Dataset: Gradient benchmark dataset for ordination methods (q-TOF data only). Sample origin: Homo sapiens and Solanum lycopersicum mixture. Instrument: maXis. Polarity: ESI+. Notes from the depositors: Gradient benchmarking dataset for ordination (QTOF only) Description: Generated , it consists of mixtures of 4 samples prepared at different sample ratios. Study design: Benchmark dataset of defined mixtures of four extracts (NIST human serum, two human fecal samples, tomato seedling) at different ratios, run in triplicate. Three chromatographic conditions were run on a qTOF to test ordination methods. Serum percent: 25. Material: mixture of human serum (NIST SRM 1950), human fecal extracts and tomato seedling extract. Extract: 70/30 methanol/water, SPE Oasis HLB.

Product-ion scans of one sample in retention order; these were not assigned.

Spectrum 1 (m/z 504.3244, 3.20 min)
161.132   314
179.070   142
192.102   116
210.112   113
255.211   229
273.221   999
274.225   153
444.309   539
445.313   139
504.331   145

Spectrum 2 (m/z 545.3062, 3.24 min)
180.100   172
255.153   171
300.184   343
404.196   261
406.217   212
419.221   203
420.228   999
421.234   311
422.243   275
543.325   190

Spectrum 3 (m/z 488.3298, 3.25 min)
161.132   442
271.206   966
272.209   155
273.221   350
381.279   330
410.307   451
428.315   999
429.319   276
430.328   219
470.325   158

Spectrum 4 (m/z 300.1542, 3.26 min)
103.053   66
131.046   89
141.069   635
142.073   89
149.058   64
169.065   999
170.068   146
187.076   175
197.059   328
215.070   296

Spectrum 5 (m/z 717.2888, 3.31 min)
133.064   94
225.135   63
285.042   52
288.132   52
299.136   67
301.151   54
460.199   54
580.261   138
581.271   140
717.296   999

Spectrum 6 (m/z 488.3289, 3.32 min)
161.132   204
271.205   643
272.209   119
381.279   308
382.282   87
410.305   361
411.307   110
428.315   999
429.319   290
470.326   134

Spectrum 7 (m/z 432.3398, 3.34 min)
112.074   132
140.108   62
147.117   43
161.132   175
255.211   121
256.216   48
273.222   186
274.225   48
414.336   999
415.342   245

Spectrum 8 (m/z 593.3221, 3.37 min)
180.101   624
181.105   64
299.054   70
301.154   999
302.155   190
303.173   106
344.164   46
345.177   129
470.263   134
593.326   47

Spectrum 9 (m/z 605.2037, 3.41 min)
289.157   34
315.048   198
316.053   41
406.091   62
479.123   82
480.127   999
480.252   33
481.132   293
482.139   62
605.210   38

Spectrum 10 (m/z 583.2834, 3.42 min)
374.227   107
386.222   131
422.155   108
521.287   436
522.301   111
523.268   999
524.279   304
558.022   228
565.280   943
566.281   311

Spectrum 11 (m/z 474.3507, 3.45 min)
149.095   172
161.132   261
255.211   269
273.221   999
274.224   188
385.310   265
396.326   158
414.337   975
415.339   302
456.346   128

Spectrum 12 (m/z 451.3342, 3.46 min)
86.060   82
225.166   92
258.030   199
260.029   105
286.028   999
287.030   249
288.025   352
318.051   230
364.094   91
397.303   77

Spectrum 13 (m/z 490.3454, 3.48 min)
255.210   321
273.221   450
274.225   93
383.293   286
412.320   315
413.323   97
430.331   999
431.334   293
472.341   153
490.351   432

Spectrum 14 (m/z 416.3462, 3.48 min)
147.116   36
159.116   25
161.132   182
255.211   140
256.215   25
273.221   195
274.224   40
398.341   168
399.344   49
416.352   999

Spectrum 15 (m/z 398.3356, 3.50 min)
98.095   11
398.341   999

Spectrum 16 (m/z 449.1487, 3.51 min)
145.101   410
147.116   234
159.116   345
199.147   225
215.179   230
309.122   238
309.257   999
337.028   304
337.245   268
355.261   355

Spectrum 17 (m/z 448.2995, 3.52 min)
107.085   232
133.065   265
145.101   580
199.151   213
213.164   200
215.178   248
289.212   189
309.258   999
337.256   196
355.263   336

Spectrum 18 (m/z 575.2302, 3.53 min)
166.089   91
312.086   78
329.087   110
330.097   999
331.106   211
332.103   67
449.138   73
450.155   872
451.153   330
575.235   67

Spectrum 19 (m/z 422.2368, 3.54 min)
108.080   37
130.064   999
131.067   118
150.090   39
168.101   352
180.102   310
181.104   34
275.175   35
286.027   82
293.187   39

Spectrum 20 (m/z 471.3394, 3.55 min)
149.095   198
159.114   191
175.148   189
187.150   275
201.164   250
205.159   248
255.210   278
273.221   999
385.307   340
414.336   932

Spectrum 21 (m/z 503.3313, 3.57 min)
255.185   999
256.191   308
257.196   54
378.251   45
379.262   100
380.268   45
503.338   51

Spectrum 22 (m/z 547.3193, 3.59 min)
255.149   402
256.152   67
271.144   24
362.221   29
422.244   999
423.247   273
424.251   36

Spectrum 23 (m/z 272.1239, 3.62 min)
105.064   74
115.053   305
135.043   402
143.047   371
147.112   82
159.045   94
171.042   239
173.059   98
201.056   999
202.059   76

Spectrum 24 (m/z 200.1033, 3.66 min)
80.045   34
106.063   198
107.072   124
108.043   226
109.051   999
155.051   43
155.074   38
165.073   79
183.078   33
185.085   47

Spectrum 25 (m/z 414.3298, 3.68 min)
147.114   124
161.132   999
253.196   144
255.212   315
271.205   840
272.208   165
273.222   195
396.325   692
397.330   207
398.339   171

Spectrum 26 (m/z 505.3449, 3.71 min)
241.171   65
255.185   999
256.192   649
257.198   145
378.251   22
379.262   28
380.269   87
381.277   120
382.283   36
503.340   48

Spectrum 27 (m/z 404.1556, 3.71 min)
143.083   56
161.139   79
259.088   999
260.092   170
277.098   871
278.101   142
287.078   55
305.095   225
306.093   77
401.359   146

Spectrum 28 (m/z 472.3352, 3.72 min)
149.094   273
161.132   297
162.131   95
271.205   999
272.212   226
383.296   178
394.311   132
412.322   795
413.323   209
472.341   183

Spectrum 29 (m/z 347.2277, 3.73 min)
130.064   182
149.071   462
159.067   195
161.069   175
175.085   999
192.066   266
218.081   716
221.091   509
270.186   195
287.210   423

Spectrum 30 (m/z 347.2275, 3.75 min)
130.063   225
149.071   539
159.066   219
175.086   999
192.066   244
218.080   633
221.092   595
244.205   187
287.212   489
347.232   813

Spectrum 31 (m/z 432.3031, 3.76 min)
133.101   180
147.116   236
161.135   298
175.148   319
199.148   257
201.164   297
255.209   213
273.221   447
412.358   176
430.370   999

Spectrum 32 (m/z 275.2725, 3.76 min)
88.074   178
102.090   344
105.068   101
106.085   352
212.234   96
229.100   115
230.250   267
256.263   999
257.167   87
257.260   112

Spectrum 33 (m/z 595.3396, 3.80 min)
124.075   36
180.101   999
181.104   105
301.154   23
303.170   169
304.174   25
345.181   30
470.266   62

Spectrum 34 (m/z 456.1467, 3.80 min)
206.084   52
234.078   32
263.082   999
264.084   162
281.092   280
282.095   31
291.074   68
309.088   206
310.091   32
399.331   32

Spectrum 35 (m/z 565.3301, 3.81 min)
122.094   218
150.091   427
180.102   564
273.158   320
275.174   209
291.169   999
292.175   273
293.178   137
420.226   145
440.254   325

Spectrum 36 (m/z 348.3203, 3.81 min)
91.053   381
92.055   80
175.086   149
186.091   84
187.085   104
221.089   75
238.258   104
256.265   999
257.265   171
287.213   134

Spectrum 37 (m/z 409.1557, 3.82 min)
105.067   264
127.074   389
133.099   285
136.076   588
145.101   415
147.110   318
171.113   379
289.103   999
290.112   348
339.223   394

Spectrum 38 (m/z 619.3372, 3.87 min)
202.083   635
315.168   993
316.172   162
327.168   245
393.971   211
455.988   214
475.995   230
477.990   352
540.007   999
558.018   307

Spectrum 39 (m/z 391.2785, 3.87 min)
147.117   261
159.116   202
161.132   183
199.148   193
201.164   295
213.164   217
215.179   999
309.257   304
327.268   500
355.262   268

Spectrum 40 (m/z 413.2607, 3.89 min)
98.984   696
145.099   863
159.113   595
173.134   568
187.146   884
201.163   742
215.176   999
225.165   543
271.230   609
339.269   690

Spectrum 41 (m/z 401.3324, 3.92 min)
115.961   876
121.098   520
131.085   494
133.101   911
133.970   662
147.117   795
161.133   999
173.133   914
177.126   871
241.194   591

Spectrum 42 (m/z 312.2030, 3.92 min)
159.093   90
187.122   999
188.126   185
203.102   62
235.076   74
254.244   113
267.111   77
268.118   63
295.108   101
296.107   115

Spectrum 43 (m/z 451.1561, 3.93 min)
86.059   306
176.034   594
208.058   681
244.049   251
260.046   462
288.042   999
290.042   358
316.072   414
334.083   753
419.135   669

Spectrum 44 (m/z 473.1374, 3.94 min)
133.098   317
147.118   353
159.116   391
175.152   358
187.148   457
189.163   968
199.146   317
201.163   841
205.158   999
273.220   388

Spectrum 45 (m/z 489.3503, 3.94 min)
175.147   248
177.163   330
187.147   392
189.163   812
201.163   681
203.178   245
205.158   999
219.174   452
407.330   476
425.339   270

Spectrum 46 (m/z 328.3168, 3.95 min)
112.075   107
123.040   257
147.045   171
147.116   117
157.064   129
175.038   482
185.058   120
186.219   101
188.163   193
328.321   999

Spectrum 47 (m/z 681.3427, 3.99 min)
243.088   263
244.090   55
377.144   116
378.087   68
378.151   999
379.157   164
380.169   41
413.266   67
563.259   50
679.395   40

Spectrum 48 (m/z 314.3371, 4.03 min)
110.073   94
133.107   98
156.176   215
174.186   999
186.221   792
187.225   144
188.230   93
209.085   93
241.124   93
246.133   113

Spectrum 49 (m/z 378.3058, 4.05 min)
95.060   177
240.263   48
303.274   56
305.295   999
306.298   167
332.306   445
333.307   80
334.324   109
335.330   38
378.311   286

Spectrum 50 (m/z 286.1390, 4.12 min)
115.053   178
135.043   215
143.048   249
151.098   43
159.042   47
171.044   204
172.047   31
173.059   91
201.054   999
202.058   121

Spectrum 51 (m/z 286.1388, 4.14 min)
115.053   235
135.043   255
143.048   245
151.098   31
159.044   59
171.043   235
173.059   89
201.054   999
202.058   128
286.143   77

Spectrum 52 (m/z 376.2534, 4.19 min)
147.115   149
161.132   97
208.143   118
209.129   316
275.176   164
292.202   404
293.187   208
302.186   462
357.279   95
376.258   999

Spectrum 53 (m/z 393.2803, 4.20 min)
91.055   45
149.023   41
159.116   51
209.125   91
219.116   42
292.202   145
293.184   123
302.186   193
376.258   999
377.263   258

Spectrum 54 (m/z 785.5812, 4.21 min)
135.115   36
235.173   34
247.169   39
261.186   38
321.255   39
339.269   178
340.268   50
357.279   999
358.281   255
375.289   70

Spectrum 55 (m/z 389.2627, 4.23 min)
109.101   313
123.080   221
147.115   327
159.115   431
173.133   225
199.148   251
215.178   999
225.165   245
325.252   681
326.255   221

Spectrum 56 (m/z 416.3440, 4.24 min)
133.099   318
145.100   473
147.115   344
161.132   681
173.133   287
215.180   642
255.211   999
273.222   442
357.278   402
398.341   589

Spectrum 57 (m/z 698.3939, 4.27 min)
287.205   40
288.204   27
307.191   55
307.229   37
308.126   598
309.129   165
312.153   29
413.265   999
414.269   245
415.278   30

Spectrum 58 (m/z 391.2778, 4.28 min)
145.100   601
149.132   239
199.148   321
201.163   224
213.164   224
215.178   271
309.257   999
310.261   216
337.252   215
355.263   430

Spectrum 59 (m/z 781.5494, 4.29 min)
309.257   726
310.261   170
337.252   252
338.255   66
355.263   982
356.266   244
373.273   999
374.277   258
391.284   304
392.289   95

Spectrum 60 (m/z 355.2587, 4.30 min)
119.083   177
135.114   181
145.099   999
149.133   225
159.114   179
161.132   201
213.162   239
309.259   966
310.259   267
355.260   221

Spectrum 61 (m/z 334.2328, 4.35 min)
86.096   132
112.072   48
123.043   211
124.045   30
147.075   21
149.059   56
154.116   24
163.075   20
225.210   22
334.237   999

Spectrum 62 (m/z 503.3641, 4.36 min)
81.071   34
133.091   35
143.079   32
215.179   58
286.152   32
457.313   35
500.348   41
501.318   57
501.363   108
503.368   999

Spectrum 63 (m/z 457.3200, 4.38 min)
95.084   54
137.096   87
149.094   91
151.076   57
165.091   482
166.091   93
205.120   75
413.269   69
414.261   89
455.313   999

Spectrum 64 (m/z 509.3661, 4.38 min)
137.105   999
145.100   274
149.132   132
199.148   119
201.165   147
309.258   611
310.257   189
337.252   198
355.262   373
491.361   276

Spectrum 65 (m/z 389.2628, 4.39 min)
145.101   443
147.116   999
161.132   237
197.132   229
199.147   413
211.147   233
213.163   378
307.243   317
325.252   911
353.247   259

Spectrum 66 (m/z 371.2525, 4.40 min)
133.101   183
145.100   490
147.116   999
159.117   254
161.132   247
197.131   170
199.147   454
211.146   203
213.164   238
325.252   449

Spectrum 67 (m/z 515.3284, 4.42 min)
177.083   56
207.102   53
255.212   68
427.218   73
445.225   68
447.229   48
497.318   190
498.327   84
513.354   135
515.336   999

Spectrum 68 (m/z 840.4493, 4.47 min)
254.245   87
285.243   999
286.244   208
405.203   196
406.203   50
408.255   127
426.263   294
437.187   124
448.242   347
449.244   78

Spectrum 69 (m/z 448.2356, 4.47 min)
120.964   89
190.962   124
195.001   279
285.243   699
286.246   146
325.236   98
387.190   128
405.200   999
406.201   164
421.158   81

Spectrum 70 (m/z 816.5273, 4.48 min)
216.062   57
285.242   999
286.245   191
365.208   134
408.254   98
409.253   54
426.259   424
427.268   70
437.194   90
457.328   54

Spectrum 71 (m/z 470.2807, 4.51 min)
86.097   92
104.107   82
117.054   125
124.998   91
155.009   118
184.072   999
197.019   81
201.168   73
285.240   84
468.312   89

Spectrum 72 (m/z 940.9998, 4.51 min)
104.104   72
129.101   88
180.101   74
181.097   120
187.106   999
188.108   169
209.091   138
242.181   116
298.142   128
504.369   80

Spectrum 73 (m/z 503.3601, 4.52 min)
109.099   263
127.036   242
131.088   308
167.103   345
171.078   215
249.184   242
310.212   266
357.242   223
485.360   239
501.354   999

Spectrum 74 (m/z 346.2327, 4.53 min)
95.086   61
107.047   53
123.043   999
131.047   43
145.065   82
149.058   84
163.075   115
173.061   52
175.077   63
227.143   45

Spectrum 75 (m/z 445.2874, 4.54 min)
181.121   248
227.141   287
283.170   262
301.179   260
311.200   319
331.226   280
391.263   284
409.273   484
427.284   999
428.283   258

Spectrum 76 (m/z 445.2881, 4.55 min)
165.126   279
173.095   277
181.122   238
227.143   272
265.159   271
301.180   319
331.226   267
409.273   474
427.283   999
428.287   254

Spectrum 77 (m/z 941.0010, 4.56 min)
129.101   118
187.108   999
188.111   95
209.091   141
298.137   115
316.148   37
410.242   54
495.305   41
499.288   116
517.343   41

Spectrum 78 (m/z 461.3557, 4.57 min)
107.083   56
121.101   40
135.080   40
149.096   133
151.074   39
165.091   999
166.095   89
177.166   112
201.164   41
219.172   50

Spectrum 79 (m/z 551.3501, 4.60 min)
124.075   47
136.111   534
137.114   80
180.101   999
181.105   106
259.180   411
260.184   43
300.182   44
301.191   89
426.274   107

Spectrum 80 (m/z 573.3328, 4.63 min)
146.056   188
148.074   224
202.083   999
203.087   143
273.222   104
281.167   189
315.167   772
316.170   208
327.168   268
573.339   280

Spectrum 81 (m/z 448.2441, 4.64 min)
131.086   220
132.010   999
133.099   193
147.116   236
159.116   251
189.163   232
287.201   351
388.232   213
402.240   299
413.309   427

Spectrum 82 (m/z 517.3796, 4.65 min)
137.097   21
146.980   29
184.074   246
264.266   48
311.260   21
475.272   20
487.376   215
488.384   104
515.359   89
517.385   999

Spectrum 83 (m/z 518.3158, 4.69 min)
86.095   40
104.105   105
124.999   67
184.073   999
185.073   46
258.106   26
394.203   24
500.317   36
515.370   31
516.371   27

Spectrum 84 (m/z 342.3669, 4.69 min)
96.007   17
135.119   17
147.075   16
184.206   43
185.205   30
186.221   269
200.203   17
202.216   157
231.099   17
342.372   999

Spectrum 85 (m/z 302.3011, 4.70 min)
88.076   93
95.080   65
98.984   56
102.091   74
106.080   87
107.084   56
157.095   50
185.108   53
284.297   136
302.304   999

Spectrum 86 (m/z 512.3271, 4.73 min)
86.096   37
98.982   28
104.106   173
124.999   90
127.039   32
165.089   36
184.073   999
211.149   26
215.176   25
494.319   25

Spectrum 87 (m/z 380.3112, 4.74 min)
91.055   67
136.074   70
147.120   67
163.097   74
167.093   376
208.135   69
216.177   70
338.203   70
339.224   95
380.316   999

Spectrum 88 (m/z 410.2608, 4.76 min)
121.100   36
142.026   38
145.105   42
155.008   121
171.117   41
238.253   999
239.253   161
256.266   284
339.220   82
392.252   54

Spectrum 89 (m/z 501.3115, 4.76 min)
93.067   539
131.084   610
156.015   478
165.090   539
187.039   539
282.104   530
337.272   999
351.250   502
498.329   539
499.338   830

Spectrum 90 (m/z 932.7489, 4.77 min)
104.108   102
129.100   102
181.101   89
187.106   999
209.096   71
298.139   85
448.248   73
481.237   89
499.291   80
540.305   103

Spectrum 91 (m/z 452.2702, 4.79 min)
137.058   174
147.116   177
177.091   209
247.172   144
311.258   816
312.261   154
357.277   999
358.286   223
449.256   147
450.254   140

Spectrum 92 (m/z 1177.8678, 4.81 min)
339.268   59
357.278   999
358.282   250
359.285   29
375.289   161
376.292   39
785.593   101
786.597   51

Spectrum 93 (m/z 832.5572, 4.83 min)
155.010   49
216.063   41
268.264   55
299.258   999
300.261   171
379.224   85
422.266   190
423.271   42
440.277   583
441.280   132

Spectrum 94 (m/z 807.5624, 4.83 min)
357.278   46
413.266   420
414.269   118
415.282   999
416.286   239
417.288   34
433.291   119
434.295   29

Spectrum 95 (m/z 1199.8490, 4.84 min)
413.266   229
414.270   63
415.281   999
416.284   257
417.290   34
433.291   128
434.298   31
807.576   78
808.579   37

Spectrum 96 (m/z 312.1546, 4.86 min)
103.053   65
131.048   147
141.069   829
142.073   87
169.064   999
170.068   126
197.059   268
199.075   249
227.070   350
228.074   66

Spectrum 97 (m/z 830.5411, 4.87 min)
155.009   72
216.064   40
268.263   82
299.258   999
300.261   163
379.225   93
422.266   202
423.270   34
440.277   572
441.279   148

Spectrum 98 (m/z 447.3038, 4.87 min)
133.101   306
145.102   389
173.132   428
187.147   518
279.207   292
297.220   503
315.229   999
316.235   263
411.290   542
429.299   585

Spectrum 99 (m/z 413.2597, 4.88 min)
95.085   96
133.101   102
145.099   77
147.114   104
199.148   105
213.166   103
215.179   101
338.254   88
355.255   101
413.265   999

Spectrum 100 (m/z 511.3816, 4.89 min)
137.106   999
211.148   66
215.179   69
229.156   75
321.252   220
339.268   237
457.355   89
475.370   360
476.374   123
493.376   98
